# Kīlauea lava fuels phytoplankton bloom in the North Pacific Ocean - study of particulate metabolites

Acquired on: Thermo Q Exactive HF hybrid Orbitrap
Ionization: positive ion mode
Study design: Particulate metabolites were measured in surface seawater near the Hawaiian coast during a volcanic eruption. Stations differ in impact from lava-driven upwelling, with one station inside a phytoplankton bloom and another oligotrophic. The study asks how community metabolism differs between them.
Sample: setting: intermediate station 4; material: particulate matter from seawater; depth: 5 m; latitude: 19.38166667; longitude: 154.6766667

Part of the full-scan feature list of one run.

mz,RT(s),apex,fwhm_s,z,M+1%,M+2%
125.9865,36,3.4e7,2,1,2,-
167.0129,36,3.1e7,2,1,4,-
265.0159,36,2.7e7,1,1,21,25
241.9999,36,2.0e7,1,1,20,24
152.0385,36,1.7e7,2,1,18,14
129.0203,36,1.5e7,2,1,7,-
211.0038,36,1.1e7,2,2,37,-
143.9969,36,1.1e7,2,-,-,-
192.0619,36,9.9e6,3,1,13,14
180.0731,36,8.7e6,3,-,-,-
199.4958,36,7.7e6,2,2,29,-
169.0459,36,7.5e6,3,1,12,15
111.0099,36,6.5e6,2,-,-,-
146.0299,36,5.9e6,3,1,13,17
212.0025,36,4.2e6,2,-,-,-
218.9926,36,3.8e6,2,2,24,-
260.4628,36,3.3e6,2,2,39,-
223.9892,36,3.1e6,1,-,-,-
198.4794,36,3.1e6,2,-,-,-
200.4945,36,2.7e6,2,2,26,-
190.4905,36,2.6e6,2,2,42,-
187.9878,36,2.3e6,2,-,-,-
239.9669,36,1.8e6,1,-,-,-
247.9564,36,1.7e6,2,-,-,-
278.9612,36,1.7e6,2,2,39,-
102.9707,36,1.4e6,2,-,-,-
327.9626,36,1.4e6,1,-,-,-
156.0142,36,1.3e6,3,-,-,-
105.0037,36,1.3e6,3,-,-,-
219.9912,36,1.3e6,2,-,-,-
191.4892,36,1.2e6,3,-,-,-
279.9596,36,1.2e6,2,-,-,-
109.5610,36,1.2e6,4,-,-,-
316.2772,36,1.1e6,1,-,-,-
168.0255,36,1.1e6,2,-,-,-
279.9776,36,1.0e6,2,-,-,-
323.0915,36,1.0e6,2,-,-,-
118.0353,36,7.9e6,3,1,15,21
259.4643,36,5.3e6,2,2,55,-
103.0508,36,4.8e6,3,-,-,-
168.5651,36,3.3e6,3,-,-,-
262.0498,36,3.1e6,3,-,-,-
267.4531,36,3.0e6,2,2,37,-
207.4846,36,2.1e6,2,-,-,-
338.9296,36,2.0e6,2,2,50,-
351.4540,36,1.8e6,2,2,69,-
273.4618,36,1.8e6,2,2,46,-
165.0510,36,1.6e6,2,-,-,-
140.5032,36,1.5e6,3,-,-,-
339.9279,36,1.5e6,2,-,-,-
181.0717,36,1.3e6,3,-,-,-
268.4515,36,1.2e6,2,-,-,-
287.9664,36,1.2e6,2,-,-,-
299.4745,36,1.2e6,2,-,-,-
352.4526,36,1.1e6,2,2,66,-
281.4506,36,1.0e6,2,-,-,-
316.9432,36,1.0e6,1,-,-,-
141.0510,36,5.9e7,3,1,4,16
100.0248,36,5.2e7,3,1,2,19
164.0175,36,1.5e7,3,2,10,-
101.0256,36,7.7e6,3,-,-,-
142.0518,36,7.1e6,3,-,-,-
152.5096,36,6.8e6,3,2,10,-
270.9723,36,6.1e6,3,1,24,-
130.9976,36,6.0e6,3,-,-,-
111.0395,36,3.8e6,3,-,-,-
286.9498,36,3.1e6,3,-,-,-
91.5429,36,2.2e6,3,-,-,-
116.0023,36,2.2e6,3,-,-,-
136.4837,36,2.0e6,3,-,-,-
431.9361,36,1.7e6,3,-,-,-
134.0007,36,1.6e6,2,-,-,-
160.4984,36,1.4e6,3,-,-,-
131.4980,36,1.4e6,2,-,-,-
176.0256,36,1.4e6,3,-,-,-
234.4821,36,1.4e6,3,-,-,-
234.4641,36,1.3e6,3,-,-,-
306.4590,36,1.2e6,3,-,-,-
359.4428,36,1.1e6,2,2,70,-
321.9362,36,1.1e6,3,-,-,-
413.8987,36,1.0e6,3,-,-,-
311.9988,36,1.0e6,4,-,-,-
292.6250,36,9.9e5,2,-,-,-
123.0406,36,4.5e8,3,1,4,15
94.0456,36,1.6e8,3,1,1,-
124.0414,36,6.1e7,3,1,6,4
174.5268,36,5.7e7,3,2,22,-
164.0669,36,5.6e7,3,1,6,15
95.0444,36,3.2e7,3,-,-,-
94.5461,36,2.4e7,3,-,-,-
175.5256,36,1.6e7,3,-,-,-
94.5472,36,1.5e7,3,-,-,-
236.9848,36,1.3e7,3,2,41,-
139.0180,36,1.3e7,3,-,-,-
143.5044,36,7.6e6,3,-,-,-
143.0059,36,6.9e6,3,-,-,-
133.5003,36,6.7e6,3,-,-,-
165.0678,36,6.5e6,3,1,9,-
237.9834,36,5.5e6,2,2,31,-
288.9828,36,4.7e6,4,1,24,27
102.5360,36,4.4e6,3,-,-,-
296.9534,36,4.3e6,2,2,59,-
297.9517,36,3.5e6,2,2,45,-
245.9721,36,3.1e6,2,-,-,-
95.5460,36,2.8e6,3,-,-,-
156.0110,36,2.7e6,2,-,-,-
122.5475,36,2.7e6,3,-,-,-
101.0534,36,2.4e6,3,-,-,-
318.4648,36,2.3e6,2,2,43,-
197.0064,36,2.3e6,3,2,37,-
331.9380,36,2.0e6,2,3,95,-
436.9149,36,2.0e6,4,1,44,44
216.4714,36,2.0e6,2,-,-,-
185.4983,36,1.9e6,2,-,-,-
446.3911,36,1.8e6,2,-,-,-
223.9858,36,1.8e6,2,-,-,-
134.4991,36,1.7e6,2,-,-,-
337.9297,36,1.6e6,2,3,68,-
377.4352,36,1.5e6,2,-,-,-
356.9220,36,1.5e6,3,-,-,-
295.4622,36,1.5e6,2,-,-,-
366.9255,36,1.5e6,2,-,-,-
165.5083,36,1.4e6,3,-,-,-
211.4793,36,1.3e6,3,-,-,-
408.9199,36,1.3e6,3,-,-,-
447.9135,36,1.3e6,3,-,-,-
242.9774,36,1.3e6,2,-,-,-
333.4440,36,1.3e6,2,-,-,-
155.5140,36,1.2e6,2,-,-,-
378.4335,36,1.2e6,2,-,-,-
102.5275,36,1.2e6,2,-,-,-
91.0281,36,1.1e6,3,-,-,-
484.3737,36,1.1e6,2,-,-,-
327.2783,36,1.1e6,2,3,98,-
176.0273,36,1.0e6,3,-,-,-
424.8974,36,1.0e6,3,-,-,-
303.4509,36,1.0e6,2,-,-,-
154.0135,37,1.1e8,3,2,24,-
102.0343,37,5.3e7,3,-,-,-
202.9973,37,5.3e7,3,1,3,14
162.0023,37,5.2e7,2,2,10,-
155.0122,37,3.2e7,2,-,-,-
142.5056,37,2.7e7,3,-,-,-
97.9919,37,2.4e7,3,-,-,-
151.5108,37,2.4e7,3,2,21,-
150.4944,37,2.3e7,2,2,11,-
182.5157,37,1.8e7,3,-,-,-
90.5264,37,1.7e7,3,-,-,-
244.9736,37,1.0e7,3,2,26,-
138.9864,37,8.5e6,2,-,-,-
304.9420,37,6.6e6,2,2,43,-
169.9911,37,5.9e6,2,-,-,-
141.4890,37,5.6e6,2,-,-,-
224.4603,37,4.8e6,2,2,26,-
225.4767,37,4.7e6,3,-,-,-
222.9873,37,4.1e6,2,2,29,-
242.4842,37,3.7e6,2,2,29,-
317.4666,37,3.7e6,3,2,49,-
158.4831,37,3.7e6,2,-,-,-
305.9404,37,3.0e6,2,2,33,-
230.9760,37,2.9e6,2,2,24,-
234.4953,37,2.9e6,2,2,47,-
155.5125,37,2.6e6,3,-,-,-
129.9811,37,2.6e6,2,-,-,-
226.4754,37,2.5e6,2,-,-,-
302.4525,37,2.5e6,2,2,37,-
183.5144,37,2.5e6,2,-,-,-
225.9771,37,2.4e6,2,-,-,-
332.6039,37,2.4e6,2,3,65,-
162.5042,37,2.2e6,3,2,34,-
225.4587,37,1.9e6,2,-,-,-
285.4452,37,1.9e6,2,-,-,-
183.0159,37,1.8e6,2,-,-,-
293.4339,37,1.8e6,3,-,-,-
294.4638,37,1.7e6,2,-,-,-
364.9103,37,1.5e6,2,2,53,-
291.9428,37,1.4e6,2,-,-,-
372.5833,37,1.4e6,2,-,-,-
99.5316,37,1.4e6,3,-,-,-
359.4112,37,1.3e6,2,2,73,-
232.4491,37,1.3e6,2,-,-,-
104.0308,37,1.3e6,2,-,-,-
307.4315,37,1.2e6,2,-,-,-
285.9456,37,1.2e6,2,-,-,-
313.9291,37,1.2e6,2,-,-,-
324.9316,37,1.2e6,3,-,-,-
176.5240,37,1.2e6,3,-,-,-
291.9608,37,1.2e6,3,-,-,-
159.9997,37,1.2e6,3,-,-,-
235.4939,37,1.1e6,2,-,-,-
292.9592,37,1.1e6,3,-,-,-
243.4828,37,1.1e6,2,-,-,-
377.2432,37,1.1e6,1,-,-,-
221.9575,37,1.1e6,3,-,-,-
149.4778,37,1.1e6,2,-,-,-
210.4628,37,1.1e6,2,-,-,-
425.8779,37,1.1e6,2,-,-,-
457.8672,37,1.1e6,1,3,84,-
112.9872,37,1.1e6,3,-,-,-
198.0051,37,1.0e6,3,-,-,-
452.8748,37,1.0e6,1,2,89,-
437.4038,37,1.0e6,2,-,-,-
394.4112,37,1.0e6,2,-,-,-
432.8679,37,1.0e6,2,-,-,-
350.9130,37,9.9e5,2,-,-,-
503.3722,37,9.8e5,2,-,-,-
378.9339,37,9.7e5,2,2,62,-
177.9479,37,9.6e5,5,-,-,-
502.8717,37,9.6e5,2,-,-,-
163.0188,37,4.8e7,3,2,23,-
159.4996,37,1.4e7,3,-,-,-
163.0011,37,6.9e6,2,-,-,-
140.0028,37,6.8e6,3,-,-,-
203.9981,37,5.7e6,3,-,-,-
147.9916,37,5.4e6,3,-,-,-
179.9813,37,4.2e6,3,-,-,-
233.4655,37,3.9e6,3,2,32,-
151.4932,37,3.2e6,2,-,-,-
312.9308,37,3.2e6,2,2,29,-
177.0163,37,2.6e6,2,-,-,-
385.4238,37,2.6e6,2,2,54,-
127.4785,37,2.5e6,2,-,-,-
195.0402,37,2.3e6,3,-,-,-
245.9901,37,2.3e6,3,2,46,-
313.9473,37,2.3e6,3,2,32,-
250.4729,37,2.1e6,2,-,-,-
386.4221,37,2.0e6,2,2,48,-
149.0082,37,1.9e6,3,-,-,-
290.9446,37,1.8e6,3,-,-,-
272.9698,37,1.8e6,3,-,-,-
306.9569,37,1.8e6,3,2,47,-
252.9623,37,1.8e6,2,-,-,-
146.9751,37,1.7e6,3,-,-,-
326.4536,37,1.7e6,2,-,-,-
131.9965,37,1.7e6,3,-,-,-
367.4001,37,1.6e6,2,2,52,-
221.9707,37,1.6e6,2,-,-,-
111.5327,37,1.6e6,3,-,-,-
188.0619,37,1.4e6,3,-,-,-
337.2639,37,1.4e6,2,3,65,-
171.5079,37,1.3e6,3,-,-,-
417.8881,37,1.3e6,2,-,-,-
503.8706,37,1.3e6,2,2,72,-
219.4679,37,1.3e6,2,-,-,-
301.4228,37,1.3e6,2,-,-,-
294.4324,37,1.2e6,2,-,-,-
368.3985,37,1.2e6,2,-,-,-
238.9818,37,1.2e6,2,-,-,-
492.3626,37,1.1e6,2,2,94,-
491.3634,37,1.1e6,2,2,98,-
286.4436,37,1.1e6,3,-,-,-
114.4977,37,1.1e6,3,-,-,-
426.8944,37,1.0e6,3,-,-,-
218.4516,37,1.0e6,2,-,-,-
424.8791,37,1.0e6,2,-,-,-
156.9969,37,1.0e6,3,-,-,-
298.9334,37,9.9e5,2,-,-,-
139.9852,37,9.8e5,2,-,-,-
171.0076,37,1.5e7,3,-,-,-
160.5161,37,3.9e6,4,-,-,-
325.4553,37,3.4e6,2,2,44,-
305.9585,37,2.7e6,3,-,-,-
172.0063,37,2.0e6,3,-,-,-
311.4578,37,1.7e6,2,-,-,-
190.5044,37,1.6e6,2,-,-,-
445.3925,37,1.6e6,2,2,67,-
178.9963,37,1.5e6,2,-,-,-
265.4869,37,1.5e6,2,-,-,-
322.9343,37,1.5e6,3,-,-,-
393.4127,37,1.5e6,2,-,-,-
446.8914,37,1.3e6,2,-,-,-
438.4025,37,1.3e6,2,2,55,-
185.0051,37,1.3e6,3,-,-,-
299.4428,37,1.2e6,3,-,-,-
320.9198,37,1.2e6,2,-,-,-
167.4884,37,1.2e6,3,-,-,-
294.9643,37,1.1e6,3,-,-,-
284.4286,37,1.1e6,2,-,-,-
213.9691,37,1.0e6,3,-,-,-
303.4691,37,1.0e6,3,-,-,-
372.8994,37,1.0e6,2,-,-,-
360.4098,37,1.0e6,2,-,-,-
161.5150,37,9.9e5,3,-,-,-
244.0240,38,1.7e7,3,1,10,12
218.9749,38,1.1e7,3,-,-,-
260.0015,38,3.6e6,3,-,-,-
195.9589,38,2.7e6,3,-,-,-
257.4980,38,2.4e6,3,-,-,-
173.0229,38,1.7e6,3,-,-,-
168.5049,38,1.3e6,3,-,-,-
377.9356,38,1.2e6,2,-,-,-
191.5209,38,1.1e6,3,-,-,-
314.9457,38,9.7e5,2,-,-,-
221.0079,38,1.3e7,3,1,11,11
368.9398,38,7.1e6,2,1,28,33
245.9358,38,6.9e6,2,-,-,-
172.0241,38,5.9e6,3,2,21,-
390.9217,38,5.4e6,1,-,-,-
183.5321,38,4.5e6,3,-,-,-
367.9058,38,4.2e6,1,-,-,-
197.9919,38,3.1e6,3,-,-,-
384.9173,38,3.1e6,2,-,-,-
510.8593,38,2.5e6,1,1,51,-
340.9447,38,2.0e6,3,-,-,-
180.0128,38,1.7e6,2,-,-,-
184.5309,38,1.2e6,3,-,-,-
299.9307,38,1.2e6,1,-,-,-
164.9206,38,1.8e7,2,-,-,-
229.9582,38,1.7e7,2,1,10,11
142.9386,38,1.4e7,1,-,-,-
330.8629,38,6.2e6,1,-,-,-
236.0717,38,2.3e6,2,-,-,-
222.9197,38,2.1e6,1,-,-,-
206.9421,38,1.4e6,1,-,-,-
224.9792,38,1.3e6,1,-,-,-
204.9092,38,1.0e6,1,-,-,-
316.9778,39,1.1e7,1,1,22,25
251.9401,39,6.0e6,1,1,11,-
228.9241,39,4.9e6,1,-,-,-
211.0037,39,3.9e6,1,-,-,-
332.9552,39,3.9e6,2,-,-,-
293.9617,39,3.1e6,2,-,-,-
259.4642,39,2.4e6,1,-,-,-
309.9394,39,1.5e6,4,-,-,-
315.9437,39,1.3e6,1,-,-,-
267.9176,39,1.2e6,1,-,-,-
291.9287,39,9.7e5,4,-,-,-
141.0064,39,2.4e7,1,-,-,-
159.0170,39,1.7e7,1,-,-,-
182.0330,39,1.6e7,1,-,-,-
143.0037,39,1.0e7,1,-,-,-
161.0142,39,8.4e6,1,-,-,-
184.0303,39,7.8e6,1,-,-,-
117.9907,39,5.9e6,1,-,-,-
198.9651,39,2.1e6,1,-,-,-
157.9386,39,1.5e6,1,-,-,-
200.9622,39,1.3e6,1,-,-,-
141.0064,41,7.8e6,2,1,12,37
292.7847,41,7.5e6,2,1,12,75
159.0170,41,7.0e6,2,1,12,39
350.7435,41,6.7e6,2,1,13,89
182.0329,41,5.8e6,2,1,7,47
234.8262,41,4.4e6,2,-,-,-
290.7877,41,4.2e6,2,1,12,-
410.6991,41,4.0e6,2,-,-,-
606.5698,41,3.8e6,2,-,-,-
408.7021,41,3.6e6,2,-,-,-
526.6168,41,3.4e6,2,-,-,-
348.7464,41,3.1e6,2,-,-,-
232.8292,41,2.8e6,2,-,-,-
468.6580,41,2.8e6,2,-,-,-
354.7376,41,2.7e6,2,-,-,-
412.6963,41,2.5e6,2,-,-,-
528.6138,41,2.4e6,2,-,-,-
466.6609,41,2.4e6,2,-,-,-
524.6197,41,2.4e6,2,-,-,-
236.8233,41,2.4e6,2,-,-,-
117.9907,41,2.3e6,2,-,-,-
275.8528,41,2.3e6,2,-,-,-
664.5283,41,2.2e6,2,-,-,-
666.5252,41,2.0e6,2,-,-,-
174.8706,41,1.9e6,2,-,-,-
610.5636,41,1.9e6,2,-,-,-
176.8676,41,1.8e6,2,-,-,-
296.7790,41,1.8e6,2,-,-,-
217.8942,41,1.8e6,2,-,-,-
198.9650,41,1.8e6,2,-,-,-
273.8556,41,1.7e6,2,-,-,-
780.4457,41,1.7e6,2,-,-,-
192.0618,41,1.7e6,11,-,-,-
406.7050,41,1.6e6,2,-,-,-
702.4896,41,1.6e6,1,-,-,-
700.4926,41,1.6e6,1,-,-,-
584.5754,41,1.6e6,2,-,-,-
530.6109,41,1.5e6,2,-,-,-
215.8971,41,1.5e6,2,-,-,-
136.0011,41,1.5e6,2,-,-,-
544.6170,41,1.5e6,2,-,-,-
642.5340,41,1.4e6,1,-,-,-
668.5222,41,1.4e6,2,-,-,-
586.5724,41,1.4e6,2,-,-,-
644.5310,41,1.4e6,1,-,-,-
704.4867,41,1.4e6,1,-,-,-
157.9385,41,1.4e6,2,-,-,-
308.7626,41,1.3e6,2,-,-,-
200.9622,41,1.3e6,2,-,-,-
250.8038,41,1.3e6,2,-,-,-
582.5782,41,1.2e6,1,-,-,-
277.8499,41,1.2e6,2,-,-,-
724.4838,41,1.2e6,1,-,-,-
175.9491,41,1.1e6,2,-,-,-
159.9356,41,1.1e6,2,-,-,-
564.5863,41,1.1e6,2,-,-,-
248.8067,41,1.1e6,2,-,-,-
484.6347,41,1.0e6,2,-,-,-
391.7185,41,9.9e5,1,-,-,-
472.6523,41,9.8e5,1,-,-,-
194.8783,41,9.7e5,2,-,-,-
542.5929,41,9.6e5,2,-,-,-
306.7657,41,9.5e5,2,-,-,-
